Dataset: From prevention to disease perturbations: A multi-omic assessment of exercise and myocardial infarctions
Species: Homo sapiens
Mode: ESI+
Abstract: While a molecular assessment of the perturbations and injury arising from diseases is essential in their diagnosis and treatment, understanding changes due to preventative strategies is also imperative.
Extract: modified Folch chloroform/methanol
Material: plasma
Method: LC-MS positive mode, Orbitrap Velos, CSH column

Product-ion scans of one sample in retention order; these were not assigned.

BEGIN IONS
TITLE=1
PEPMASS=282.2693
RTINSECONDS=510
246.246 46
263.280 5
264.242 100
265.229 8
END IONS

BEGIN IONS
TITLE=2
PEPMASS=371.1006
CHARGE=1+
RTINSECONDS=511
149.045 5
266.999 100
281.051 14
285.010 96
299.062 5
355.070 98
END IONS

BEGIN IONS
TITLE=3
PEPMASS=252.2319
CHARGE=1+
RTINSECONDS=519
126.095 4
134.984 7
137.155 13
138.125 5
149.044 6
150.973 11
178.087 5
180.147 11
198.114 15
206.229 6
210.163 12
215.124 5
217.272 8
233.198 53
234.254 100
235.193 9
END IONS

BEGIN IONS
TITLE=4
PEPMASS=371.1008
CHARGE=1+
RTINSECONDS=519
149.045 7
266.999 97
281.051 14
285.009 89
299.062 5
339.038 4
355.070 100
END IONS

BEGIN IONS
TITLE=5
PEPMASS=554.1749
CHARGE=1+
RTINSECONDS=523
274.776 11
296.268 15
297.348 8
336.243 6
341.318 11
371.094 39
377.108 11
381.067 6
414.404 12
435.409 12
438.512 8
465.978 5
469.029 23
491.306 7
493.386 7
494.272 22
496.340 9
497.152 7
508.421 11
509.897 7
510.918 7
518.083 18
519.576 6
521.482 9
522.508 5
535.428 26
536.513 22
537.422 100
END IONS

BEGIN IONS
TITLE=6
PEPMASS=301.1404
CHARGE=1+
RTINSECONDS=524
152.987 4
227.043 4
240.278 13
241.231 14
242.792 6
245.147 35
255.205 4
257.223 11
259.038 7
271.178 5
272.339 5
282.255 18
283.254 100
END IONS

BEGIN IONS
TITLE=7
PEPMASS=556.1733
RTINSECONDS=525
283.264 6
299.217 7
300.149 6
313.239 11
341.272 4
371.094 37
377.026 8
435.265 4
470.571 5
471.185 16
493.545 6
496.075 19
497.292 23
498.284 18
499.146 5
510.536 6
513.337 5
519.578 6
520.515 11
521.428 6
537.294 17
538.326 50
539.352 100
547.060 9
END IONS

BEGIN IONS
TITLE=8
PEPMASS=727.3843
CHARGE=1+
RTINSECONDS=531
377.326 31
378.324 12
448.379 12
449.260 23
470.258 27
471.095 44
483.312 14
573.417 97
574.498 17
595.557 14
609.974 14
611.191 25
641.639 41
642.316 47
643.421 16
645.316 17
651.479 14
666.281 59
667.428 100
668.551 95
669.468 93
670.527 34
683.345 14
690.664 17
691.720 13
708.642 23
709.567 59
710.525 20
END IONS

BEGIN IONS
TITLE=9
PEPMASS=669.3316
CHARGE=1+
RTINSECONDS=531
181.026 18
245.094 7
283.110 12
313.120 30
369.183 100
557.207 56
613.269 95
END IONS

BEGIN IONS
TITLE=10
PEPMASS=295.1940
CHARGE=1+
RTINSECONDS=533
149.191 5
151.125 6
199.253 6
207.118 5
211.178 5
219.226 5
221.213 13
235.210 10
239.153 6
245.287 16
249.280 7
252.217 6
253.223 8
259.156 10
260.165 5
277.206 100
END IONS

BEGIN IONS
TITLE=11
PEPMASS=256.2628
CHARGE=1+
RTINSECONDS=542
71.105 5
74.105 10
83.070 11
88.055 100
100.070 14
102.094 90
107.115 5
114.039 9
116.107 35
121.148 5
130.155 19
158.138 14
200.245 13
214.249 7
219.194 5
END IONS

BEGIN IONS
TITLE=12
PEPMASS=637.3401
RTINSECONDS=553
165.031 3
297.125 3
353.188 39
525.156 2
525.223 8
581.205 6
581.284 52
637.342 100
END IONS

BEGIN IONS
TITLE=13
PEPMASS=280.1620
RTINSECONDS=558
149.058 6
165.156 4
205.076 9
206.049 21
245.170 38
263.170 100
END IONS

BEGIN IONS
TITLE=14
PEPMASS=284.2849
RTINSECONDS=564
248.255 65
266.268 100
END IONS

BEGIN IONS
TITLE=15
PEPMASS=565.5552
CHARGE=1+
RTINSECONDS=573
282.281 53
283.263 100
284.289 53
END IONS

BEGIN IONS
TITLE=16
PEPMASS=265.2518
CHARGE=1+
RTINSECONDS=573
81.082 10
83.071 6
95.071 12
97.087 12
109.087 10
111.044 10
121.077 5
123.080 7
125.074 6
135.094 10
137.083 7
149.136 11
151.145 10
163.148 9
165.173 7
177.132 5
191.154 5
247.233 100
248.240 12
END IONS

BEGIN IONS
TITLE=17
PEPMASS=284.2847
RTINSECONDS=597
248.282 57
266.291 100
267.263 6
END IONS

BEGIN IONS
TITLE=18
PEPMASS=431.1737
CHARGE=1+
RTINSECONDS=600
160.965 72
179.129 14
208.994 4
224.983 28
243.000 7
255.137 5
279.177 7
311.271 100
312.296 23
318.365 5
318.999 53
320.929 36
335.165 16
342.144 8
343.033 27
345.977 6
357.090 6
371.105 19
372.752 8
375.165 93
413.261 19
414.096 5
END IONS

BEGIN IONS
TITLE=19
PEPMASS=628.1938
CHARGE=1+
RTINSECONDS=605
207.115 14
223.154 45
280.077 9
346.008 8
346.929 10
355.180 27
371.193 100
415.292 49
445.117 34
509.364 11
510.460 37
518.175 11
523.543 9
534.398 16
543.082 81
546.028 26
546.857 8
568.192 54
570.402 21
583.915 37
584.912 10
592.192 12
593.216 50
596.752 16
597.992 21
609.791 37
610.618 83
611.533 72
END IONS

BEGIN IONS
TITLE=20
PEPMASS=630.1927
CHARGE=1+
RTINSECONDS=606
223.104 11
264.245 5
357.260 6
371.103 13
372.320 17
373.147 14
375.337 5
377.366 9
502.477 6
507.091 7
507.940 15
510.333 100
510.995 5
532.146 5
545.086 36
545.862 9
566.722 8
569.322 32
570.281 15
571.989 20
586.143 10
588.137 5
593.928 10
595.248 23
611.651 16
612.567 56
613.465 14
621.542 10
END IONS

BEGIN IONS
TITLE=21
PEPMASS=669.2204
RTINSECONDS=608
280.240 30
298.259 38
354.273 13
356.823 19
387.733 15
401.265 10
509.287 11
550.608 11
553.029 10
568.703 11
577.234 12
580.634 14
582.385 59
583.685 36
584.436 73
587.041 20
605.032 16
608.319 23
609.387 50
610.620 35
611.468 100
613.319 10
615.024 10
625.052 25
633.395 38
650.545 20
651.333 75
660.258 21
END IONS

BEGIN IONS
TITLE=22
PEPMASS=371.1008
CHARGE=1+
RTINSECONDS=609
149.045 5
266.999 93
281.051 12
285.010 90
299.062 6
355.070 100
END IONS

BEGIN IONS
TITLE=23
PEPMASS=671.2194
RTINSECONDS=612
283.241 15
319.084 11
402.159 20
414.324 11
455.075 24
551.341 23
555.306 26
556.398 41
573.200 22
585.879 48
586.697 28
588.624 12
595.271 19
596.166 14
597.423 33
610.647 13
611.425 74
612.525 34
613.265 71
626.985 49
627.920 25
633.492 26
634.894 49
635.835 19
652.761 11
653.412 100
654.494 59
662.156 11
END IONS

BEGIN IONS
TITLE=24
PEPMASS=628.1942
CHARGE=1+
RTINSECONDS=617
207.189 8
262.264 9
341.397 8
343.301 8
346.851 11
355.249 25
371.158 15
383.297 20
415.362 37
445.210 14
511.601 11
542.799 21
543.487 25
546.225 31
554.306 7
565.199 17
567.885 48
569.777 16
570.748 25
580.785 8
584.100 13
592.228 10
593.307 17
602.364 10
609.782 28
610.620 92
611.513 100
619.702 9
END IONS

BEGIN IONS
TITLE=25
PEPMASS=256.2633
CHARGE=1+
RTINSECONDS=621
63.091 4
68.002 8
81.072 15
102.141 23
116.127 16
130.162 15
135.172 8
137.127 13
142.130 6
196.019 100
197.023 60
198.108 57
199.083 6
200.256 24
203.249 8
209.121 9
210.236 24
213.208 25
214.847 32
215.921 10
220.183 18
221.079 6
228.257 21
238.167 61
239.156 79
END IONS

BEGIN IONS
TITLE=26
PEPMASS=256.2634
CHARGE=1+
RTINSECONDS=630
80.947 11
88.116 22
110.072 5
123.002 11
130.139 7
139.169 12
196.070 31
197.116 24
198.848 8
200.210 8
202.147 4
212.006 8
214.176 12
215.033 5
226.030 5
238.240 100
239.295 40
END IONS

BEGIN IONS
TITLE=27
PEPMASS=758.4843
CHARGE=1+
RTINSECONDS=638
183.992 39
281.044 40
283.299 13
428.942 38
479.122 19
502.496 13
503.175 22
505.230 40
519.172 15
539.378 16
567.245 12
568.228 11
642.333 13
672.779 30
673.750 45
675.976 17
685.177 18
690.522 13
697.485 18
698.443 14
699.971 66
701.328 46
714.578 16
722.304 34
739.627 30
740.391 60
741.531 85
758.490 100
END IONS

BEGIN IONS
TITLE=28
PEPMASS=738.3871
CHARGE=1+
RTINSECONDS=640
548.204 78
653.275 4
721.540 4
738.385 100
END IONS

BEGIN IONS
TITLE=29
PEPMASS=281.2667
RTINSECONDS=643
149.139 5
151.161 6
206.129 9
207.157 24
221.200 5
225.261 4
245.183 15
246.230 45
263.194 47
264.236 100
END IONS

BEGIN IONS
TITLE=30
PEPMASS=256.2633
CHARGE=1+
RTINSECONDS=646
57.954 7
109.128 7
110.081 9
111.080 21
130.094 26
136.165 11
141.064 10
170.035 16
182.055 29
196.223 50
197.245 53
198.185 20
198.933 10
200.119 19
202.209 5
208.968 28
210.171 31
212.192 16
213.002 25
214.037 29
215.122 21
217.102 9
220.165 16
221.095 34
236.238 21
238.300 100
239.196 93
240.947 7
END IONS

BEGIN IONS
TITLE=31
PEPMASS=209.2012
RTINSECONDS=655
148.994 100
166.966 49
182.221 14
191.015 98
END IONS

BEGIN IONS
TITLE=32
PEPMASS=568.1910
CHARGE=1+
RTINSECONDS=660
149.044 13
156.848 5
223.063 36
225.041 5
237.079 78
266.999 18
267.245 6
281.051 62
285.009 14
296.007 5
299.062 19
341.020 10
349.984 5
355.070 100
415.036 19
444.886 5
454.343 6
556.498 5
END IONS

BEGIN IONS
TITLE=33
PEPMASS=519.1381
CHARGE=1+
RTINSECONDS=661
147.065 27
149.045 40
221.085 10
223.063 4
262.251 7
280.263 8
281.051 100
299.062 41
326.966 21
341.019 19
344.976 20
359.029 5
415.038 23
459.144 7
500.483 9
END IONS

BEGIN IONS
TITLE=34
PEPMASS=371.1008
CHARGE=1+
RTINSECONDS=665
149.045 7
266.999 100
268.978 4
281.051 13
285.010 96
299.062 6
339.039 5
355.070 100
END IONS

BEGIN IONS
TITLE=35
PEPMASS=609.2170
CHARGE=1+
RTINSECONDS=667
309.284 7
323.201 67
324.216 100
325.181 80
326.234 24
341.272 9
342.269 7
343.357 7
390.049 6
465.269 6
491.290 5
492.652 6
524.350 21
527.184 41
537.580 7
539.223 17
547.237 9
548.581 10
549.253 31
550.531 11
551.228 24
552.199 12
553.417 5
564.812 9
572.990 11
590.493 13
591.481 55
592.433 25
END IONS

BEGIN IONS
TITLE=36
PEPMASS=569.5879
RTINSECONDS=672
284.274 50
285.249 100
286.284 55
551.340 6
END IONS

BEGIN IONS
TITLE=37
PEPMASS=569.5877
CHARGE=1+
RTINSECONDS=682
284.281 50
285.292 100
286.260 56
338.231 10
339.283 16
430.339 5
431.397 5
476.373 20
477.340 68
551.414 7
END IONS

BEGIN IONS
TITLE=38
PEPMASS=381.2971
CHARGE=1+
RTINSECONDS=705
211.047 9
227.124 5
289.288 4
291.343 7
292.831 8
295.328 11
295.957 5
297.025 4
309.338 39
321.162 11
322.952 17
338.839 6
345.204 10
351.389 14
362.371 27
363.345 100
364.260 4
381.300 85
END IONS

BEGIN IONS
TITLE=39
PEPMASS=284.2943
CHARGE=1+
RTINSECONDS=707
102.078 11
116.147 7
170.187 5
200.219 5
248.245 48
249.222 19
265.170 5
266.270 100
267.223 45
END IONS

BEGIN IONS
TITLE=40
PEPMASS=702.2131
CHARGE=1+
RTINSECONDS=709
149.044 6
223.064 27
225.045 6
225.834 5
266.193 5
267.000 17
281.051 34
285.009 20
341.018 42
342.656 4
355.070 100
359.029 17
388.863 4
429.088 14
END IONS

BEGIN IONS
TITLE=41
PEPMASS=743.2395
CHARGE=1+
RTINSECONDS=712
184.136 19
260.128 28
471.718 19
473.387 17
487.933 22
524.551 43
544.696 55
564.289 17
577.329 29
581.424 16
623.337 36
627.129 27
630.533 21
643.368 17
645.668 22
657.148 23
658.120 93
659.115 43
660.546 55
661.500 27
683.273 100
684.772 76
685.669 46
687.562 16
699.255 58
710.588 27
724.577 40
725.471 97
END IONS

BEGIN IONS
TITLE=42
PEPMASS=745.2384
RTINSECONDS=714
459.559 10
461.360 11
567.401 9
583.177 9
598.239 7
621.455 8
625.392 48
626.414 7
627.306 10
659.742 71
660.704 24
662.838 15
668.742 8
673.808 7
684.422 18
685.368 42
686.613 23
687.409 33
689.449 11
701.703 7
707.111 11
709.326 15
710.404 7
714.891 8
716.705 7
726.595 23
727.610 100
728.598 37
END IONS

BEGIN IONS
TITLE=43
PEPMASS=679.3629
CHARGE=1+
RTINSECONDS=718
273.030 11
485.448 6
502.858 8
505.243 8
513.022 10
517.330 13
519.064 9
532.471 7
567.347 8
574.767 17
581.396 14
593.999 14
595.025 14
597.451 16
616.299 11
617.432 14
619.435 9
620.655 16
621.386 100
622.426 13
637.400 14
645.221 10
646.307 7
652.319 12
660.859 40
661.772 40
662.643 97
663.361 9
END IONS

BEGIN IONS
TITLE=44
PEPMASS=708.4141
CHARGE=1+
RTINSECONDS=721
587.690 6
621.397 91
622.447 100
623.729 5
626.620 8
690.726 9
END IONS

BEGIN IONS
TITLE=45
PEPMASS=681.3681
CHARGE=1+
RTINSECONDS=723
262.282 13
501.588 6
556.641 6
562.528 4
588.991 5
621.263 44
622.307 100
623.373 5
625.299 9
636.682 7
639.350 10
662.878 4
663.715 10
672.831 7
END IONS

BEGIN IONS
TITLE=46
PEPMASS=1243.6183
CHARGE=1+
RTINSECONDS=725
509.260 7
621.285 67
622.362 100
623.483 46
END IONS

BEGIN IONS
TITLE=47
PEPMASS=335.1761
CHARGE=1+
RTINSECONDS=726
213.123 7
215.124 8
223.058 21
243.198 40
271.172 36
277.117 9
279.097 100
281.204 7
END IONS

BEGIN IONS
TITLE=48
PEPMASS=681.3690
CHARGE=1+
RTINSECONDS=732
518.692 6
538.474 5
548.485 5
595.265 5
596.221 10
597.092 10
621.141 38
622.306 100
623.703 7
636.833 6
645.472 7
662.630 4
663.553 12
664.430 16
672.984 10
END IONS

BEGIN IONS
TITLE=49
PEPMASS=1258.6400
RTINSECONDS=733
531.283 21
874.214 18
968.886 23
975.315 17
983.511 23
985.430 11
1013.475 12
1086.901 12
1087.894 20
1097.844 14
1140.802 34
1148.893 11
1169.899 24
1173.517 100
1175.781 38
1176.484 33
1178.980 19
1185.637 22
1195.617 20
1196.586 32
1198.142 11
1198.878 46
1200.598 42
1214.380 53
1215.233 36
1229.302 16
1236.151 17
1240.078 16
END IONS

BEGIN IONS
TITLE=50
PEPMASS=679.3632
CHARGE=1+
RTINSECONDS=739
353.178 6
491.768 8
517.497 5
581.234 6
593.694 10
594.420 20
597.082 5
601.740 4
605.332 7
612.996 5
618.528 7
619.378 12
621.159 49
625.622 5
634.936 6
635.739 4
661.485 32
662.513 100
END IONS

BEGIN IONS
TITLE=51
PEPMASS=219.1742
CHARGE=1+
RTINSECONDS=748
57.073 25
135.167 5
149.114 5
159.092 7
163.120 100
177.229 5
178.054 12
201.133 8
203.192 9
END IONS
